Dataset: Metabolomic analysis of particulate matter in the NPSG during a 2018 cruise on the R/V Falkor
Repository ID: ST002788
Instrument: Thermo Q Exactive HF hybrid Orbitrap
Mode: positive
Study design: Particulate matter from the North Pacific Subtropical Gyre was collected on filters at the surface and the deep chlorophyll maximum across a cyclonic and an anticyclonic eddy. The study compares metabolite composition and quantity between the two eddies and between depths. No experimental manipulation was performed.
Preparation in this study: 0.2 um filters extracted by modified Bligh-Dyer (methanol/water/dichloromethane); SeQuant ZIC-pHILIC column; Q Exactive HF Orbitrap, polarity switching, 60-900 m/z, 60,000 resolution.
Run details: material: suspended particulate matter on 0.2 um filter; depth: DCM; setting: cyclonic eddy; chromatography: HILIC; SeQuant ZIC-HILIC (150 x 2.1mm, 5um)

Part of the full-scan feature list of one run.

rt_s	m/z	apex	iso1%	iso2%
1274	711.757	2.2e5	-	-
1274	757.787	1.6e5	-	-
1275	863.815	2.4e5	-	-
1275	532.834	1.6e5	-	-
1275	171.149	1.5e5	-	-
1275	132.102	1.2e5	-	-
1276	861.781	3.5e5	-	-
1276	735.807	3.4e5	-	-
1276	815.748	3.1e5	-	-
1276	783.777	1.8e5	-	-
1276	224.912	1.7e5	-	-
1276	386.887	1.7e5	-	-
1276	666.821	1.6e5	-	-
1276	128.876	1.2e5	-	-
1276	190.954	1.1e5	-	-
1277	75.056	1.1e5	-	-
1277	360.923	1.1e5	-	-
1278	228.910	2.3e5	-	-
1278	227.294	1.9e5	-	-
1278	740.817	1.8e5	-	-
1278	715.798	1.4e5	-	-
1279	129.062	2.3e5	-	-
1279	792.294	1.9e5	-	-
1279	839.799	1.9e5	-	-
1279	315.937	1.6e5	-	-
1279	276.941	1.2e5	-	-
1280	664.349	3.3e5	-	-
1280	637.796	2.9e5	-	-
1280	700.766	2.0e5	-	-
1280	60.064	1.1e5	-	-
1281	819.789	3.3e5	-	-
1281	797.807	2.1e5	-	-
1281	624.330	1.9e5	-	-
1281	657.303	1.4e5	-	-
1281	295.152	1.1e5	-	-
1281	114.559	1.9e5	-	-
1281	537.875	1.7e5	-	-
1281	444.905	1.3e5	-	-
1282	866.759	3.5e5	-	-
1282	488.843	3.1e5	-	-
1282	609.834	2.5e5	-	-
1282	90.977	2.3e5	-	-
1282	704.807	2.3e5	-	-
1282	644.841	2.2e5	-	-
1282	773.756	1.6e5	-	-
1282	741.284	1.1e5	-	-
1283	677.814	3.5e5	-	-
1283	812.804	3.5e5	-	-
1283	832.313	3.2e5	-	-
1283	602.348	2.9e5	-	-
1283	837.729	2.4e5	-	-
1283	870.703	2.4e5	-	-
1283	591.358	2.3e5	-	-
1283	546.799	1.6e5	-	-
1283	677.312	1.5e5	-	-
1283	719.304	1.5e5	-	-
1283	748.772	1.0e5	-	-
1284	865.286	2.7e5	-	-
1284	697.322	2.5e5	82	-
1284	692.784	2.5e5	-	-
1284	128.847	1.9e5	-	-
1284	608.776	1.9e5	-	-
1284	872.772	1.9e5	-	-
1284	248.931	1.6e5	-	-
1284	160.965	1.5e5	-	-
1284	889.745	1.3e5	-	-
1284	620.824	1.0e5	-	-
1284	571.811	9.8e4	-	-
1284	789.787	9.1e4	-	-
1285	739.313	3.5e5	138	-
1285	652.761	2.3e5	-	-
1285	292.875	1.6e5	-	-
1285	772.286	1.4e5	-	-
1285	620.798	1.2e5	-	-
1285	124.044	9.9e4	-	-
1286	886.763	2.7e5	-	-
1286	582.339	2.2e5	-	-
1286	721.777	1.9e5	-	-
1286	510.852	1.8e5	-	-
1286	799.779	1.4e5	-	-
1286	638.799	1.3e5	-	-
1286	233.991	1.2e5	-	-
1287	788.789	3.0e5	-	-
1287	835.756	2.6e5	-	-
1287	640.834	2.4e5	-	-
1287	102.975	2.3e5	-	-
1287	802.818	2.2e5	-	-
1287	622.358	2.2e5	-	-
1287	832.815	1.9e5	-	-
1287	413.861	1.8e5	-	-
1287	165.068	1.7e5	-	-
1287	688.304	1.3e5	-	-
1287	586.785	1.3e5	-	-
1287	631.816	1.2e5	-	-
1287	253.963	1.1e5	-	-
1288	793.765	3.4e5	-	-
1288	583.811	3.4e5	-	-
1288	626.839	3.3e5	-	-
1288	855.766	3.2e5	-	-
1288	251.944	3.1e5	-	-
1288	105.988	2.8e5	-	-
1288	746.798	2.6e5	-	-
1288	731.761	2.4e5	-	-
1288	227.291	2.3e5	-	-
1288	671.834	1.9e5	-	-
1288	157.083	1.9e5	-	-
1288	186.957	1.8e5	-	-
1288	360.923	1.6e5	-	-
1288	455.865	1.5e5	-	-
1288	425.853	1.4e5	-	-
1288	316.921	1.2e5	-	-
1288	142.967	1.2e5	-	-
1288	519.838	3.5e5	-	-
1288	317.916	3.3e5	-	-
1288	342.898	3.1e5	-	-
1288	762.765	3.0e5	-	-
1288	689.775	2.6e5	-	-
1288	848.719	2.3e5	-	-
1288	846.748	2.1e5	-	-
1288	423.880	2.0e5	-	-
1288	211.952	1.9e5	-	-
1288	357.908	1.4e5	-	-
1289	655.331	3.0e5	-	-
1289	877.748	2.2e5	-	-
1289	781.803	1.8e5	-	-
1289	714.769	1.6e5	-	-
1289	315.937	1.6e5	-	-
1289	757.789	1.5e5	-	-
1289	765.742	1.5e5	-	-
1289	611.804	1.1e5	-	-
1290	111.040	2.5e5	-	-
1290	506.874	2.2e5	-	-
1290	780.837	1.9e5	-	-
1290	64.987	1.4e5	-	-
1291	94.547	2.9e5	-	-
1292	196.156	3.5e5	-	-
1292	99.069	3.4e5	-	-
1292	111.056	3.0e5	-	-
1292	100.025	2.2e5	-	-
1292	73.532	1.6e5	-	-
1292	88.089	1.5e5	-	-
1293	90.526	2.4e5	-	-
